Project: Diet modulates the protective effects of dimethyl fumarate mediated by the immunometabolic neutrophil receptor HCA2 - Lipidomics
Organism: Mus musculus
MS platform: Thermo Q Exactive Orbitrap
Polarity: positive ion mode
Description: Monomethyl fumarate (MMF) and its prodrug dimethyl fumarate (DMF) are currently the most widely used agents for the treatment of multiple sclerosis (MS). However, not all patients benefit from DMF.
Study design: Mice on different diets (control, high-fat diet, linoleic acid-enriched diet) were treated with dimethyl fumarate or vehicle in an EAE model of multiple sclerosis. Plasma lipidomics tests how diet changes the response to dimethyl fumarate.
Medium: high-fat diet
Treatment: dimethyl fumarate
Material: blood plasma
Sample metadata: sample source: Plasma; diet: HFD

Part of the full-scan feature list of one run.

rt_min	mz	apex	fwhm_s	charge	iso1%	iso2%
7.63	794.5099	2.0e6	20	1	50	-
7.63	1558.0765	2.0e6	14	1	132	-
7.63	826.5914	1.9e6	17	-	-	-
7.63	825.5859	1.8e6	14	-	-	-
7.63	1468.0875	1.6e6	8	-	-	-
7.63	1249.7365	1.5e6	14	1	64	-
7.63	1227.7500	1.4e6	11	-	-	-
7.63	1002.6931	1.2e6	20	2	82	-
7.63	814.5326	1.0e6	21	-	-	-
7.63	756.4600	9.4e5	17	-	-	-
7.63	864.5125	6.6e5	11	-	-	-
7.63	915.5109	6.2e5	14	-	-	-
7.63	1193.3123	5.6e5	20	2	148	-
7.63	815.5983	5.1e5	20	-	-	-
7.63	836.4929	4.9e5	17	-	-	-
7.68	803.6033	1.0e7	14	1	53	18
7.68	1512.0953	4.1e6	17	1	112	52
7.68	1608.0935	3.0e6	17	1	93	-
7.68	1517.1009	2.2e6	12	1	97	38
7.68	788.5185	1.7e6	14	1	66	-
7.68	1181.3138	1.7e6	14	2	180	-
7.68	1218.3217	1.3e6	17	2	79	-
7.68	1658.1053	1.3e6	14	1	99	-
7.68	1677.0831	1.3e6	17	-	-	-
7.68	1389.0230	1.1e6	17	1	82	-
7.68	1627.0712	9.1e5	14	-	-	-
7.68	1602.0733	8.2e5	22	1	120	-
7.68	1720.0683	8.1e5	23	-	-	-
7.68	1032.5095	6.7e5	13	-	-	-
7.68	1215.3068	6.7e5	12	1	85	-
7.68	1676.0779	5.6e5	35	-	-	-
7.68	1339.0084	5.4e5	17	1	105	-
7.68	1601.0654	4.8e5	20	-	-	-
7.68	888.5127	4.5e5	32	-	-	-
7.68	674.4712	3.7e5	22	-	-	-
7.68	689.4913	3.3e5	14	-	-	-
7.68	841.5548	3.3e5	30	-	-	-
7.74	844.5209	4.3e6	17	1	68	-
7.74	1231.3308	4.0e6	13	2	179	-
7.74	1206.3201	4.0e6	13	2	159	-
7.74	1703.0987	3.6e6	10	-	-	-
7.74	1610.6069	3.4e6	10	-	-	-
7.74	1652.0790	3.0e6	13	1	84	-
7.74	738.5036	2.4e6	13	1	44	-
7.74	1584.5949	2.0e6	13	-	-	-
7.74	829.0479	1.7e6	13	-	-	-
7.74	913.5246	1.6e6	20	-	-	-
7.74	964.5202	1.4e6	17	1	55	-
7.74	1644.0958	1.3e6	13	-	-	-
7.74	1599.6098	1.2e6	13	-	-	-
7.74	1240.3171	1.2e6	13	2	137	-
7.74	804.0440	1.2e6	17	-	-	-
7.74	1619.0907	1.1e6	10	-	-	-
7.74	818.0571	1.0e6	10	-	-	-
7.74	597.4846	8.4e5	13	-	-	-
7.74	910.5496	8.2e5	15	-	-	-
7.74	886.5062	8.2e5	17	-	-	-
7.74	1589.1160	8.1e5	12	-	-	-
7.74	793.0525	7.3e5	15	-	-	-
7.74	1233.8398	6.3e5	24	-	-	-
7.74	1596.0911	6.1e5	12	-	-	-
7.74	1387.0107	5.7e5	13	-	-	-
7.74	1651.5760	4.4e5	17	-	-	-
7.74	660.1315	4.0e5	17	-	-	-
7.74	256.2983	2.9e5	17	-	-	-
7.80	818.5660	3.7e6	20	1	53	17
7.80	734.5733	1.4e6	13	-	-	-
7.80	980.6806	9.0e5	27	2	114	-
7.80	1672.0779	6.4e5	20	-	-	-
7.80	719.4591	5.2e5	20	-	-	-
7.84	1709.0539	1.8e6	7	1	119	-
7.84	764.5572	1.5e6	14	1	43	-
7.84	865.6188	8.1e5	28	-	-	-
7.84	1640.0721	5.2e5	13	-	-	-
7.89	881.5127	8.6e6	10	1	50	-
7.89	859.5302	7.7e6	10	1	51	-
7.89	903.4950	4.2e6	10	1	47	-
7.89	741.5514	2.2e6	10	1	50	-
7.89	958.6652	1.2e6	17	2	101	-
7.89	1719.0588	1.1e6	14	-	-	-
7.89	1194.8248	9.4e5	14	-	-	-
7.92	1610.1082	6.9e6	17	1	106	-
7.92	1538.1115	4.7e6	14	1	93	47
7.92	1641.0852	3.9e6	14	1	94	46
7.92	1560.0924	3.8e6	14	1	100	-
7.92	1663.0665	3.2e6	10	1	85	93
7.92	1686.0519	2.6e6	8	1	105	-
7.92	1685.0517	1.6e6	10	-	-	-
7.92	715.5740	1.4e6	16	1	60	-
7.92	1087.6829	1.3e6	11	-	-	-
7.92	1182.8214	8.6e5	26	2	122	-
7.92	724.6298	8.1e5	10	-	-	-
7.92	1678.0941	7.9e5	27	-	-	-
7.92	1698.0623	6.7e5	20	1	80	-
7.92	1648.0774	6.1e5	17	2	155	-
7.92	802.5902	3.5e5	28	-	-	-
7.97	872.5361	9.0e6	20	1	49	15
7.97	1667.1048	4.6e6	14	1	86	47
7.97	586.4362	3.9e6	14	-	-	-
7.97	820.5228	3.5e6	17	1	61	-
